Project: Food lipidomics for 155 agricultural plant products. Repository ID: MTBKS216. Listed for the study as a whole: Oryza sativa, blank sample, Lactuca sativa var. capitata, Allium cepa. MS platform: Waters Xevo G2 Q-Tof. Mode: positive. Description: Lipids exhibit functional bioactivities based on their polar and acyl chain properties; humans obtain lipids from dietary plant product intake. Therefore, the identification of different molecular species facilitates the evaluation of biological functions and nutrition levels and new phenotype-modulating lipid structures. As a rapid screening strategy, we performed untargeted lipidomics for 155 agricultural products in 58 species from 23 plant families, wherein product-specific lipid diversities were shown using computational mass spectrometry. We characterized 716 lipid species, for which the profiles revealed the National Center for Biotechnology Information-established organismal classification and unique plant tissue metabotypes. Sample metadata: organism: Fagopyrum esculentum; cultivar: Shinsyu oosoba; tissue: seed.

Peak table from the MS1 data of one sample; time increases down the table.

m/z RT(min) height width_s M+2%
714.5059 6.89 8.1e2 12 -
698.6349 6.89 6.4e2 7 -
271.1567 6.89 6.0e2 4 -
371.3096 6.90 1.1e3 8 -
449.3325 6.90 7.6e2 10 -
260.1462 6.90 6.3e2 6 -
934.8124 6.91 1.1e3 5 -
139.0444 6.91 1.0e3 7 -
422.3200 6.91 6.2e2 5 -
879.7379 6.93 1.3e3 6 -
822.7281 6.93 1.1e3 6 -
171.1517 6.93 1.0e3 15 -
199.0971 6.93 6.0e2 8 -
955.8089 6.95 1.6e3 7 -
449.3409 6.95 9.1e2 6 -
227.1267 6.96 1.6e3 18 -
956.7971 6.96 1.3e3 4 -
207.1587 6.96 1.0e3 5 -
400.3541 6.96 6.0e2 9 -
860.7405 6.97 1.2e3 8 -
183.1035 6.97 1.0e3 7 -
936.7134 6.97 8.4e2 6 -
718.5462 6.97 7.0e2 9 -
891.7081 6.98 6.6e2 4 -
338.3425 6.98 6.1e2 4 -
860.7270 6.99 1.6e3 7 -
167.1069 6.99 9.3e2 11 -
907.6534 6.99 8.8e2 2 -
163.1314 6.99 8.0e2 4 -
710.6429 7.00 9.6e2 5 -
942.7998 7.00 6.4e2 5 -
737.6634 7.01 1.2e3 6 -
420.3163 7.01 1.2e3 5 -
251.1858 7.02 1.8e3 18 -
736.6578 7.02 1.4e3 5 -
190.9607 7.02 1.3e3 2 -
720.6492 7.02 1.2e3 5 -
155.1056 7.02 6.6e2 3 -
193.1440 7.03 1.1e3 13 -
167.0322 7.03 7.4e2 5 -
880.7588 7.03 1.4e3 5 -
171.1459 7.03 1.2e3 5 -
187.0992 7.03 7.3e2 3 -
701.5969 7.03 6.5e2 4 -
260.1493 7.03 6.5e2 2 -
879.7532 7.03 6.3e2 2 -
1052.8376 7.03 8.0e2 1 -
706.5897 7.04 9.5e2 1 -
153.0922 7.04 9.4e2 2 -
245.1384 7.04 7.5e2 2 -
911.7306 7.04 1.2e3 3 -
742.6946 7.04 7.5e2 4 -
701.6662 7.04 7.1e2 2 -
895.7311 7.04 6.2e2 2 -
269.2470 7.04 5.9e2 3 -
399.3462 7.05 1.0e3 13 -
700.6553 7.05 8.3e2 5 -
724.6475 7.05 8.0e2 2 -
955.7923 7.05 7.7e2 3 -
271.1590 7.05 6.3e2 3 -
822.7209 7.05 1.1e3 4 -
274.1649 7.05 6.3e2 2 -
822.7333 7.06 1.0e3 2 -
211.1346 7.06 9.2e2 3 -
255.1594 7.06 8.4e2 4 -
139.0759 7.06 6.7e2 5 -
413.2687 7.06 6.0e2 10 -
684.6400 7.06 1.6e3 3 -
267.1442 7.06 1.1e3 1 -
741.6888 7.06 1.1e3 4 -
719.5316 7.06 9.6e2 1 -
229.1421 7.06 9.3e2 5 -
862.7515 7.06 6.2e2 3 -
670.6315 7.07 1.3e3 7 -
701.6260 7.07 9.6e2 5 -
197.1220 7.07 9.0e2 4 -
935.8209 7.07 7.0e2 4 -
409.3800 7.07 1.9e3 5 -
1078.8425 7.07 1.1e3 5 -
213.1149 7.07 9.7e2 1 -
269.1760 7.07 7.2e2 4 -
195.1229 7.07 1.2e3 3 -
715.6636 7.07 6.3e2 2 -
183.1037 7.08 1.1e3 12 -
732.6251 7.08 8.3e2 2 -
139.0487 7.08 6.8e2 3 -
961.8342 7.08 6.7e2 2 -
427.3812 7.08 1.6e3 1 -
869.7158 7.08 1.3e3 2 -
151.0981 7.08 9.1e2 13 -
935.8007 7.08 8.1e2 4 -
960.7987 7.08 7.0e2 6 -
209.1207 7.08 6.4e2 2 -
711.6522 7.08 6.2e2 3 -
958.8084 7.09 8.9e2 5 -
728.6971 7.09 7.6e2 2 -
420.3309 7.10 8.6e2 3 -
260.1521 7.10 7.7e2 5 -
171.1529 7.10 6.6e2 3 -
427.3767 7.10 1.7e3 3 -
